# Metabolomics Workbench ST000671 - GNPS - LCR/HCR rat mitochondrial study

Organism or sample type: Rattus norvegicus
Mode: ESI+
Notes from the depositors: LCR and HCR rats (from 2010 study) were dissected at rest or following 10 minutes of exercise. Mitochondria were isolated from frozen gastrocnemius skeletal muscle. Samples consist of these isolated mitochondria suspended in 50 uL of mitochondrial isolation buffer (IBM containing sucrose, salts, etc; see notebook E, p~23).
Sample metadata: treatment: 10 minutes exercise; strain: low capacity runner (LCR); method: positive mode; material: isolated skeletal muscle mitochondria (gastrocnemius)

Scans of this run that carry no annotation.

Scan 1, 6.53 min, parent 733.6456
184.0734 100
185.0761 31
186.0776 12
715.6017 4
124.9999 3

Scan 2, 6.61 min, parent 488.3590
488.3563 100
471.3279 50
359.2083 18
277.2095 14
133.0834 6
177.1162 3
147.0805 2
121.0650 1
165.0912 1

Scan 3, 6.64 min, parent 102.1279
102.1300 100
60.0462 23
60.0842 13
74.0980 1
53.0023 1

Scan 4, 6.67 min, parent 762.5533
184.0733 100
185.0762 29
186.0776 10
385.2727 5
124.9994 3
760.1561 3
378.2761 2

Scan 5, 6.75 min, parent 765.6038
580.5398 100
624.5095 36
387.2787 26
386.2788 25
579.5356 14
388.2829 14
184.0733 13
385.2737 13
380.2828 12
624.5349 11
379.2765 10
378.2769 9
610.5311 6
185.0752 6
186.0765 5
622.5319 5
623.5106 5
340.2856 5
623.5328 5
510.2935 3
381.2793 2
509.2806 2

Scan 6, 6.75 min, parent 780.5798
780.5718 100
639.5335 37
184.0731 13
625.5205 2

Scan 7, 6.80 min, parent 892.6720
834.6010 100
793.5554 41
652.5374 36
651.5336 12
184.0729 11
832.5090 7
792.5626 5
789.4719 3
792.5386 2

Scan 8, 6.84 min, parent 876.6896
652.5388 100
876.6890 42
651.5334 36
775.5435 5
341.2987 3
446.3001 3
225.1123 2

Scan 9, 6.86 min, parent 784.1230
184.0739 100
628.5367 8
185.0728 4
760.5703 3
185.0861 2

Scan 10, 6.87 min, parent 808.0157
184.0733 100
787.5996 24
652.5341 23
185.0766 11
786.5870 9
125.0003 6
625.4995 5
666.5532 5
786.6184 5
787.6266 3
764.4647 3

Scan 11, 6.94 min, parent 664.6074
647.4356 100
664.6079 83
277.2173 31
283.1723 17
309.2784 17
133.0855 15
233.1931 14
177.1122 12
89.0607 10
535.3183 10
321.2431 10
353.2167 5
259.2097 4
165.0900 4
147.0849 4
309.1976 4
603.4028 3
131.0718 3
209.1193 3

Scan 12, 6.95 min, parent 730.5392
730.5474 100
385.2752 46
695.5112 14
184.0739 10
589.5320 7
713.5291 5
211.1527 5
713.4962 4
387.2924 3
129.0689 3
311.2399 3
143.0838 2
695.4881 2
131.0830 2
171.1143 2
79.0594 2
145.0996 2
175.1431 2
568.5766 2
187.1410 2
269.2332 2
93.0714 1

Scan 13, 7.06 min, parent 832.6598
649.5188 100
773.5120 93
774.6030 64
184.0730 39
745.5856 10
627.5327 8
146.9821 4
604.5264 4

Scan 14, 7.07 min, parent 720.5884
720.5854 100
579.5328 27
184.0727 21
185.0751 1
253.2514 1

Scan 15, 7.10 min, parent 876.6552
777.5646 100
818.6046 77
816.5145 70
776.5651 21
385.2767 21
386.2752 15
184.0717 10
815.5109 9
393.2968 6
392.2908 6
636.5395 6
773.4655 5
820.5571 4
368.1965 4
818.6555 4
652.5240 3
389.3468 3
816.4650 3
367.1978 3
635.5499 2
816.5570 2
259.2072 2

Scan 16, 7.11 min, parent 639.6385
639.6407 100
534.5295 45
88.1130 30
552.5338 14
264.2692 14
622.4073 3
516.5214 2
504.4894 2
282.2899 1

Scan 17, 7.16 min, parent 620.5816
603.4127 100
620.5837 56
277.2175 27
133.0870 17
491.2843 14
309.2796 12
239.1485 11
233.1921 11
89.0612 9
321.2453 9
177.1126 8
165.0921 6
221.1392 4
559.3828 4
209.1183 3
491.3696 3
255.1564 3
121.0680 3
147.0815 3
421.3591 3
265.1708 3
585.3893 3

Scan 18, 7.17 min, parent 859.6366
490.2709 100
799.5114 21
800.5292 20
801.6151 19
758.5495 16
676.5268 11
635.5349 9
799.5389 8
184.0732 5
799.5667 5
758.5192 5
801.6462 5
180.0425 4
760.5878 4
162.0289 3
856.8559 3
800.5919 2
772.5789 2

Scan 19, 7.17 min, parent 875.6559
815.5081 100
776.5592 82
385.2742 19
875.6644 11
392.2926 9
367.1916 7
814.4962 7
635.5413 7
772.4615 5
368.1933 4
508.2805 3
814.5261 2

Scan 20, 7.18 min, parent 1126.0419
574.5129 100
1126.0350 61

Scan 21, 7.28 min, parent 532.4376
515.4127 100
515.3610 65
329.2153 45
143.0173 32
532.4332 24
403.2331 16
277.2126 13
133.0850 8
121.0636 8
233.1891 7
161.0284 6
209.1160 5
165.0911 5
347.2236 5
55.0213 4
115.0211 4
177.1076 4
221.1373 3
321.2450 3
147.0819 3
57.0795 2
359.1994 2

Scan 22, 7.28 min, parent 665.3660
623.3302 100
567.2625 69
605.3164 47
511.1867 31
665.3579 26
215.1415 20
548.5303 19
648.4286 17
305.0298 16
277.2138 10
335.1768 9
241.0612 8
233.1852 8
159.0768 6
567.3108 6
279.1135 5
278.2205 5
271.2119 5
548.5119 4
485.2644 4
297.1371 3
259.0712 3

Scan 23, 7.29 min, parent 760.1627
184.0728 100
618.5577 17
758.1587 5
496.3521 3
124.9973 3
86.0964 2
504.3348 2

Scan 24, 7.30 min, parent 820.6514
762.6010 100
184.0728 84
679.5662 17
580.5396 5
721.5549 4
760.5176 3
552.3454 3
720.5519 2
818.0510 2
124.9994 2

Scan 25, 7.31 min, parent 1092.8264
429.3712 100
1092.8264 86
790.0631 6
790.0480 4
790.5658 3
165.0898 3
635.5483 2

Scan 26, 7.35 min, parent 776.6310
385.2731 100
392.2927 50
635.5383 28
184.0725 9
508.2824 7
758.5460 4
294.3157 4
307.2989 4

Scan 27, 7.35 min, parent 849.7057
762.5965 100
184.0728 20
791.6211 14
790.5327 6
790.6370 5
849.7166 4
793.5933 3
791.5749 3
790.5596 2

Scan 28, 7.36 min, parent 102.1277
102.1300 100
60.0480 27
60.0848 21
53.0101 1
58.0664 1
74.0957 1

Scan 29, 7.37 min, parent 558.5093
523.4802 100
313.2782 23
285.2382 12
558.5116 10
523.4385 9

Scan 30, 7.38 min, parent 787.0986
184.0732 100
124.9991 4
785.5752 3
185.0790 3
524.3922 3
727.5148 2
86.0974 2

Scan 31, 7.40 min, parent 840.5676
840.5706 100
184.0739 14
823.5513 10
185.0759 4
782.5775 3
781.5256 3
655.5797 2
89.0587 1
782.5479 1
186.0835 1
175.0952 1
321.2421 1

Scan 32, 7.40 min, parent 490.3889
490.3818 100
100.1140 32
55.0575 4
83.0872 1
57.0712 1

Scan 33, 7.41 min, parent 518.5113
151.0959 100
319.2932 23
89.0574 18

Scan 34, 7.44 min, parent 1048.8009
429.3731 100
1048.7996 67
658.5394 6
1031.7809 3
313.2730 3

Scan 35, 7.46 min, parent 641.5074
641.5048 100
313.2755 18
311.2314 6
623.5044 5
293.2268 3
213.1623 2
163.1441 2

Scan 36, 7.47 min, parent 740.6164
740.6172 100
100.1136 31
599.5163 13
83.0872 9
625.5225 5
599.4951 5
723.4943 4
414.2751 3
367.1912 3
680.4740 3
551.5060 2
253.1532 2

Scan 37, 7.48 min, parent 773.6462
773.6470 100
632.5674 53
184.0729 27
631.5596 4
691.5372 2
713.4603 2
755.6238 2

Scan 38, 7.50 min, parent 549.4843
489.2504 100
489.2693 50
169.0897 10

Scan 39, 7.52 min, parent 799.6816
184.0728 100
391.2850 22
658.5721 22
392.2912 21
756.5001 14
740.5353 13
616.5399 10
739.5037 9
740.4654 7
740.5016 6
167.0308 6
658.5161 6
788.6049 6
146.9851 5
149.0231 5
656.5833 4
781.6713 4
657.5579 4
279.1558 4
616.5054 3
676.5421 3
782.4990 3

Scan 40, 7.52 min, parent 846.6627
788.6140 100
846.6624 36
661.6187 34
184.0718 13
759.5913 9
786.4662 4

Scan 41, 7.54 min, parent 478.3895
478.3888 100
88.1144 40

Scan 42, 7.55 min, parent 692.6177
692.6196 100
100.1128 33
632.4539 4
320.2022 4
675.4600 3
619.4104 3
319.1958 3
675.4423 2
563.3455 2
83.0872 2
575.5597 2
577.5219 1
632.4792 1
295.1937 1

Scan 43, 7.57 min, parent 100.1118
100.1140 100
55.0576 96
83.0877 84
53.0442 6
58.0666 2

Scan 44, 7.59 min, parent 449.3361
59.0612 100
337.1594 18

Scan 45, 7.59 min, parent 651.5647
59.0628 100
135.0873 19
197.1297 6

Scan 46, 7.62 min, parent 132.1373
132.1384 100
86.0994 59
58.0681 29
114.1261 6
90.0946 5

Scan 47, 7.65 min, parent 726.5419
726.5347 100
685.4371 21
683.4996 13
641.5138 7
563.5347 5
685.4658 5
685.4113 4
666.4477 4
666.4769 4
164.0090 2
641.5436 1

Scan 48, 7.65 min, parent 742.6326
742.6288 100
699.4870 28
184.0753 26
601.5162 13
337.2934 13
627.5339 9
100.1177 7
337.2680 3
100.1080 2

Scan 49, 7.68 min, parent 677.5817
677.5779 100
579.5321 59
59.0632 12
579.5606 12

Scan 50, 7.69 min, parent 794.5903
653.5490 100
735.5305 16
735.5036 13
132.1405 11
455.4019 9
184.0688 7
652.5249 4
184.0822 3
389.2967 2

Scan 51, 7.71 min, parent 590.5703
590.5684 100
195.1233 29
461.3652 14
573.4883 7
310.3093 6
89.0609 6
323.3068 6
177.1084 5
133.0909 4
573.3446 4
573.3700 3
277.2161 2
277.2396 2
233.1882 2
165.0896 1
133.0842 1
377.3378 1
291.2363 1

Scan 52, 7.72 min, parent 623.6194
606.4092 100
59.0621 47
133.0906 12

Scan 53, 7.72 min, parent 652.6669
652.6675 100
88.1143 41
297.2843 6
264.2755 6
184.0642 5
159.1121 4

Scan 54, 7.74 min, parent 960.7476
429.3753 100
618.6171 14
942.7404 13
165.0914 7
942.7096 6
264.2711 5
943.7675 4
943.7217 3
942.7675 2

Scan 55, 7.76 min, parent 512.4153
327.2150 100
495.3758 64
133.0890 4

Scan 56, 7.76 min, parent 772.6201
772.6189 100
184.0714 26

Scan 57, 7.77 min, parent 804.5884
413.2681 100
414.2698 98
621.4750 41
420.3276 40
385.2752 30
599.4976 17
746.5957 16
746.6291 16
768.5173 13
745.4590 13
745.4771 9
663.6155 9
621.5000 9
146.9818 8
184.0754 8
237.0860 7
745.4976 3

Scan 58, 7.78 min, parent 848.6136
651.5258 100
790.5722 98
789.4815 75
792.5426 63
789.4344 53
788.5107 38
184.0715 34
651.5500 32
788.4286 30
787.5598 30
663.6210 28
792.4980 23
789.5177 15
651.5722 14
792.5688 13

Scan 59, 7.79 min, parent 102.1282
102.1299 100
60.0843 20
60.0471 14
57.0688 1
58.0677 1
53.0052 1

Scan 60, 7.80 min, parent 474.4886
474.4958 100
414.2715 47
107.0728 46
414.3105 16
119.0888 13
89.0571 11
89.0644 4
